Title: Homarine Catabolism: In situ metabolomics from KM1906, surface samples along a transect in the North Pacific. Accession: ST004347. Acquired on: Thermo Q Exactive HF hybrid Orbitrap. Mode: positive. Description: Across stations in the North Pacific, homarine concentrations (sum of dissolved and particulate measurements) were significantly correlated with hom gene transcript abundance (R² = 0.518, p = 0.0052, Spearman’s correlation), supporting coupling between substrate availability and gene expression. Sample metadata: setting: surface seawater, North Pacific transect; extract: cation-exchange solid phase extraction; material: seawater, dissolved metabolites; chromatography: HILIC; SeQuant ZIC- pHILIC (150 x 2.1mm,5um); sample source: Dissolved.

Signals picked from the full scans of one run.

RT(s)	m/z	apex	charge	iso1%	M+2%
4	91.055	1.2e6	-	-	-
4	101.060	7.9e5	-	-	-
4	71.050	7.6e5	-	-	-
4	107.086	4.4e5	-	-	-
4	109.101	3.3e5	-	-	-
4	115.076	2.9e5	-	-	-
4	97.065	2.7e5	-	-	-
4	151.112	2.6e5	-	-	-
4	169.122	2.5e5	-	-	-
4	143.107	1.7e5	-	-	-
4	127.074	1.3e5	-	-	-
4	214.089	2.5e8	1	11	4
4	231.116	3.1e7	1	10	4
4	158.027	1.7e7	1	6	4
4	118.065	1.6e7	-	-	-
4	141.000	6.7e6	1	7	3
4	95.050	6.1e6	1	8	-
4	212.074	2.4e6	1	11	-
4	60.045	2.0e6	-	-	-
4	61.040	1.5e6	-	-	-
4	228.069	1.1e6	1	8	-
4	77.039	9.9e5	-	-	-
4	100.076	9.6e5	-	-	-
4	102.092	9.0e5	-	-	-
4	105.045	6.7e5	-	-	-
4	210.058	6.1e5	-	-	-
4	89.035	4.9e5	-	-	-
4	219.047	4.3e5	-	-	-
4	91.042	3.8e5	-	-	-
4	149.023	3.1e5	-	-	-
4	230.085	3.0e5	-	-	-
4	170.027	2.2e5	-	-	-
4	226.053	1.9e5	-	-	-
4	136.022	1.5e5	-	-	-
4	73.040	7.7e4	-	-	-
5	113.108	1.7e8	-	-	-
5	74.097	1.3e8	1	5	-
5	139.123	5.5e7	-	-	-
5	72.081	4.7e7	-	-	-
5	96.081	3.8e7	-	-	-
5	88.076	2.5e7	1	4	-
5	132.102	2.0e7	-	-	-
5	114.092	1.7e7	-	-	-
5	116.107	1.3e7	-	-	-
5	98.097	9.9e6	-	-	-
5	112.076	8.0e6	-	-	-
5	100.112	7.4e6	-	-	-
5	70.066	6.7e6	-	-	-
5	259.147	4.6e6	1	14	-
5	130.086	3.3e6	-	-	-
5	131.118	2.9e6	-	-	-
5	94.066	1.2e6	-	-	-
5	90.092	1.2e6	-	-	-
5	86.061	1.2e6	-	-	-
5	85.077	1.1e6	-	-	-
5	80.050	5.9e5	-	-	-
5	84.081	3.9e5	-	-	-
5	86.097	3.7e5	-	-	-
5	101.071	2.6e5	-	-	-
5	89.072	2.0e5	-	-	-
5	128.144	1.8e5	-	-	-
5	128.107	1.3e5	-	-	-
5	117.104	1.3e5	-	-	-
5	198.123	1.3e5	-	-	-
6	115.114	2.3e5	-	-	-
6	397.166	2.0e5	-	-	-
6	62.982	1.7e5	-	-	-
6	227.365	1.2e5	-	-	-
6	186.149	1.1e5	-	-	-
6	84.056	9.8e4	-	-	-
6	68.050	7.3e4	-	-	-
7	89.108	8.3e5	1	4	-
7	128.954	7.5e5	-	-	-
7	99.056	7.9e4	-	-	-
8	383.400	2.7e5	1	29	-
8	93.022	1.1e5	-	-	-
8	272.138	8.3e4	-	-	-
8	367.094	7.8e4	-	-	-
9	324.077	4.1e5	-	-	-
9	194.085	3.8e5	-	-	-
9	520.355	1.7e5	-	-	-
9	108.081	1.5e5	-	-	-
9	363.088	9.4e4	-	-	-
10	339.264	4.2e5	1	20	-
11	284.197	4.4e5	1	18	-
11	257.153	9.0e4	-	-	-
14	296.046	4.1e6	-	-	-
14	98.097	5.2e5	-	-	-
18	140.126	8.5e4	-	-	-
21	269.035	3.8e5	1	4	-
22	341.104	8.1e5	1	8	-
23	286.117	1.3e5	1	12	-
28	131.118	5.3e5	-	-	-
32	297.050	1.9e5	-	-	-
33	100.112	2.2e5	-	-	-
34	114.111	3.0e5	-	-	-
34	95.024	1.3e5	-	-	-
35	84.064	1.5e5	-	-	-
39	125.071	1.9e5	-	-	-
42	75.101	2.4e5	-	-	-
48	100.113	1.5e5	-	-	-
50	125.071	2.0e5	-	-	-
55	100.076	2.7e5	-	-	-
57	100.112	1.4e5	-	-	-
58	84.064	1.4e5	-	-	-
59	97.076	9.4e4	-	-	-
64	92.037	7.3e5	-	-	-
66	141.113	7.5e4	-	-	-
78	141.113	7.4e4	-	-	-
78	70.066	3.4e5	-	-	-
78	100.076	3.1e5	-	-	-
78	112.062	2.5e5	-	-	-
78	125.071	2.1e5	-	-	-
78	100.113	1.6e5	-	-	-
78	96.056	8.2e4	-	-	-
78	96.045	7.3e4	-	-	-
92	460.269	2.0e5	1	29	-
93	432.238	2.6e5	1	30	-
93	415.211	1.4e5	1	29	-
93	264.144	1.1e5	-	-	-
94	236.113	5.4e5	1	11	-
94	159.065	2.1e5	1	8	-
94	292.223	1.0e5	-	-	-
96	131.118	3.8e5	-	-	-
96	195.138	7.5e4	-	-	-
97	296.207	7.4e4	-	-	-
98	367.094	2.3e5	-	-	-
98	252.181	1.2e5	-	-	-
99	163.075	1.0e6	1	11	-
99	239.128	8.0e5	1	15	-
99	101.060	1.8e5	-	-	-
99	202.144	1.3e5	-	-	-
99	98.985	1.2e5	-	-	-
99	230.175	1.0e5	-	-	-
99	280.212	9.3e4	-	-	-
99	309.227	7.7e4	-	-	-
100	284.186	3.4e5	1	19	-
100	183.078	2.2e5	-	-	-
100	272.970	1.7e5	-	-	-
100	235.154	1.5e5	1	16	24
100	238.165	1.2e5	-	-	-
100	240.181	1.1e5	-	-	-
100	158.154	1.1e5	-	-	-
100	181.122	9.9e4	-	-	-
101	199.180	2.1e6	1	13	-
101	259.148	1.4e6	1	15	4
101	234.077	2.8e5	1	9	-
101	273.127	1.9e5	1	15	-
101	167.107	1.8e5	-	-	-
101	221.138	1.1e5	-	-	-
101	266.196	9.8e4	-	-	-
101	185.117	9.7e4	-	-	-
101	171.102	8.2e4	-	-	-
101	107.086	7.7e4	-	-	-
101	252.217	7.3e4	-	-	-
101	249.170	7.2e4	-	-	-
102	217.107	5.9e5	1	12	-
102	207.159	3.9e5	1	12	14
102	234.134	2.6e5	-	-	-
102	224.186	2.2e5	-	-	-
102	95.050	1.2e5	-	-	-
102	188.128	1.1e5	-	-	-
102	153.091	9.7e4	-	-	-
102	294.952	8.6e4	-	-	-
102	230.140	7.4e4	-	-	-
103	225.196	5.7e5	1	14	-
103	173.081	1.5e5	-	-	-
103	268.212	1.0e5	-	-	-
103	296.243	9.6e4	-	-	-
103	163.133	7.3e6	1	9	1
103	180.159	2.3e6	1	9	-
103	251.185	1.0e6	1	15	2
103	105.034	5.9e5	1	7	-
103	89.060	3.0e5	-	-	-
103	228.123	2.2e5	-	-	-
103	208.191	2.2e5	-	-	-
103	130.086	2.1e5	-	-	-
103	262.165	1.0e5	-	-	-
103	144.138	1.0e5	-	-	-
103	169.086	9.5e4	-	-	-
103	200.128	8.3e4	-	-	-
104	149.060	2.4e6	1	10	-
104	211.096	1.2e6	1	8	-
104	107.071	6.8e5	1	4	-
104	256.154	3.8e5	1	15	-
104	73.065	9.3e4	-	-	-
104	83.086	8.3e4	-	-	-
104	115.076	7.8e4	-	-	-
104	101.096	7.4e4	-	-	-
105	204.102	3.7e5	1	15	-
105	180.102	3.0e5	1	11	-
105	208.154	1.1e5	-	-	-
105	169.122	1.0e5	-	-	-
105	109.101	9.2e4	-	-	-
106	213.160	4.2e5	1	15	-
106	191.128	1.7e5	-	-	-
106	81.045	1.0e5	-	-	-
106	274.201	8.6e4	-	-	-
106	168.138	8.2e4	-	-	-
106	123.081	7.3e4	-	-	-
107	171.149	9.2e6	1	10	-
107	198.185	4.5e6	1	13	1
107	183.102	2.3e5	-	-	-
107	275.142	2.0e5	-	-	-
107	246.170	1.7e5	-	-	-
107	230.085	1.5e5	-	-	-
107	91.055	1.2e5	-	-	-
107	149.117	1.1e5	-	-	-
107	218.139	1.1e5	-	-	-
107	241.227	1.0e5	-	-	-
107	97.065	7.4e4	-	-	-
108	196.170	8.9e6	1	13	-
108	128.954	1.9e5	-	-	-
108	84.064	1.6e5	-	-	-
108	146.118	1.4e5	-	-	-
108	237.170	1.3e5	-	-	-
108	155.107	1.1e5	-	-	-
108	89.071	8.8e4	-	-	-
109	212.164	1.1e5	-	-	-
109	379.332	8.1e4	-	-	-
109	432.280	7.6e4	-	-	-
110	194.154	1.2e6	1	12	-
110	179.064	3.5e5	1	13	-
110	122.097	7.4e4	-	-	-
111	367.332	2.3e5	1	23	-
111	238.201	2.3e5	1	9	-
111	156.138	1.9e5	-	-	-
111	196.118	1.6e5	-	-	-
111	136.076	1.2e5	-	-	-
111	179.091	1.1e5	-	-	-
111	172.133	1.0e5	-	-	-
111	141.091	7.8e4	-	-	-
112	184.170	3.9e7	1	12	1
112	193.143	1.0e6	1	9	-
112	210.170	5.3e5	1	10	-
112	229.227	2.4e5	1	16	-
112	142.123	2.2e5	-	-	-
112	117.091	1.1e5	-	-	-
112	158.096	1.0e5	-	-	-
112	241.155	7.9e4	-	-	-
112	223.154	7.8e4	-	-	-
112	346.175	7.3e4	1	32	-
112	341.104	5.5e5	-	-	-
112	135.102	3.6e5	-	-	-
112	347.243	1.6e5	-	-	-
112	388.254	1.5e5	-	-	-
112	198.149	1.4e5	1	13	-
112	135.097	1.0e5	-	-	-
112	345.168	8.5e4	-	-	-
112	152.128	7.4e4	-	-	-
113	165.112	2.7e5	1	8	-
113	134.090	1.7e5	-	-	-
113	182.139	1.4e5	-	-	-
113	348.248	7.3e4	-	-	-
114	344.228	1.6e5	-	-	-
114	156.081	9.4e4	-	-	-
114	162.091	8.1e4	-	-	-
117	144.081	8.5e4	-	-	-
118	166.086	9.5e5	1	10	-
118	300.202	1.4e5	-	-	-
118	179.128	1.1e5	-	-	-
119	154.086	7.9e4	-	-	-
119	492.324	7.6e4	1	32	-
120	128.954	1.5e5	-	-	-
120	143.107	9.7e4	-	-	-
120	192.160	9.5e4	-	-	-
120	126.092	9.1e4	-	-	-
120	148.076	8.6e4	-	-	-
120	248.186	8.6e4	-	-	-
120	140.107	7.8e4	-	-	-
121	151.091	1.8e5	-	-	-
121	130.065	1.0e5	-	-	-
123	239.149	2.9e5	1	9	-
123	256.175	1.5e5	-	-	-
123	190.050	1.0e5	-	-	-
123	185.117	9.1e4	-	-	-
124	138.091	2.5e5	1	6	-
124	244.985	1.0e5	-	-	-
124	112.062	2.0e5	-	-	-
124	95.061	1.5e5	-	-	-
124	95.024	1.4e5	-	-	-
124	286.012	8.6e4	-	-	-
125	152.128	2.8e5	-	-	-
125	135.102	2.4e5	-	-	-
125	536.210	1.2e5	1	23	-
125	117.091	8.4e4	-	-	-
126	219.057	1.6e5	1	10	-
126	117.103	1.0e5	-	-	-
126	291.137	8.1e4	-	-	-
126	344.207	7.7e4	-	-	-
127	155.118	1.0e5	-	-	-
127	520.355	9.7e4	1	34	-
127	268.061	9.5e4	-	-	-
127	182.139	7.4e4	-	-	-
128	114.092	1.1e7	1	7	-
128	195.123	2.0e6	1	8	1
128	212.149	4.1e5	1	7	-
129	143.118	8.4e4	-	-	-
129	103.087	7.7e4	-	-	-
131	135.097	3.7e5	1	17	-
132	181.026	1.1e5	-	-	-
132	182.154	1.0e5	-	-	-
132	200.165	1.0e5	-	-	-
133	224.071	7.8e4	-	-	-
134	202.180	3.8e5	1	14	-
134	146.060	2.8e5	-	-	-
134	227.175	1.1e5	-	-	-
135	110.060	4.7e5	1	7	-
135	158.118	1.7e5	-	-	-
135	98.061	1.4e5	-	-	-
135	253.863	1.4e5	-	-	-
135	84.064	1.3e5	-	-	-
135	200.071	1.2e5	-	-	-
135	198.149	1.2e5	-	-	-
135	169.102	1.2e5	-	-	-
135	95.086	1.0e5	-	-	-
135	223.971	9.8e4	-	-	-
135	225.968	9.7e4	-	-	-
135	99.045	9.4e4	-	-	-
135	216.159	9.1e4	-	-	-
135	232.154	8.4e4	-	-	-
135	116.017	8.1e4	-	-	-
135	172.076	7.6e4	-	-	-
135	214.050	7.5e4	-	-	-
135	198.055	7.3e4	-	-	-
136	88.040	5.2e6	1	3	-
136	247.167	4.9e6	1	12	-
136	150.076	4.5e6	1	5	5
136	151.096	3.3e6	1	6	-
136	124.087	2.5e6	1	7	-
136	174.055	2.3e6	1	9	-
136	168.123	2.0e6	1	6	5
136	239.139	1.4e6	1	14	-
136	284.197	8.7e5	1	14	-
136	100.076	8.2e5	-	-	-
136	195.134	8.2e5	-	-	-
136	130.086	2.6e5	-	-	-
136	89.060	2.5e5	-	-	-
136	196.154	2.0e5	-	-	-
136	261.121	1.5e5	-	-	-
136	107.071	1.5e5	-	-	-
136	172.058	1.4e5	-	-	-
136	188.071	1.4e5	-	-	-
136	144.102	1.3e5	-	-	-
136	156.102	1.0e5	-	-	-
136	248.164	1.0e5	-	-	-
136	133.086	1.0e5	-	-	-
136	421.093	9.4e4	-	-	-
136	206.140	9.4e4	-	-	-
136	167.103	9.2e4	-	-	-
136	186.113	8.8e4	-	-	-
136	166.098	8.7e4	-	-	-
136	230.248	8.7e4	-	-	-
136	169.086	8.3e4	-	-	-
136	217.107	7.2e4	-	-	-
136	62.061	3.0e5	-	-	-
136	140.034	1.5e5	-	-	-
136	328.164	9.7e4	1	23	-
136	315.301	7.5e4	-	-	-
137	105.074	8.8e4	-	-	-
138	125.071	4.4e5	1	6	-
138	131.118	3.4e5	-	-	-
138	119.061	2.0e5	-	-	-
138	241.059	7.6e4	-	-	-
139	89.108	2.7e5	-	-	-
139	141.113	9.8e4	-	-	-
140	62.061	3.3e5	-	-	-
140	62.982	8.3e4	-	-	-
143	360.248	7.2e4	1	27	-
145	128.954	2.6e5	-	-	-
145	314.185	2.2e5	-	-	-
145	192.096	8.5e4	-	-	-
148	359.243	1.7e5	-	-	-
149	96.045	3.1e5	1	6	-
149	89.071	2.1e5	-	-	-
149	353.936	1.1e5	-	-	-
150	144.982	8.3e5	1	4	46
150	315.191	8.6e4	-	-	-
153	184.181	8.8e4	-	-	-
154	146.060	2.3e5	1	11	-
159	147.055	1.2e5	-	-	-
164	96.045	3.4e5	-	-	-
164	97.040	2.4e5	1	5	-
166	112.076	1.1e5	-	-	-
168	119.069	1.3e5	-	-	-
177	131.118	2.5e5	-	-	-
178	131.075	8.8e4	-	-	-
178	175.039	1.9e5	-	-	-
180	100.076	2.3e5	-	-	-
181	112.062	1.1e5	-	-	-
186	95.024	1.4e5	-	-	-
190	100.076	2.1e5	-	-	-
190	130.159	1.9e5	-	-	-
192	128.954	1.6e5	-	-	-
195	62.061	2.9e5	-	-	-
197	89.108	1.8e5	-	-	-
199	100.076	1.9e5	-	-	-
203	128.954	1.9e5	-	-	-
205	269.035	2.7e5	-	-	-
208	116.107	2.7e5	-	-	-
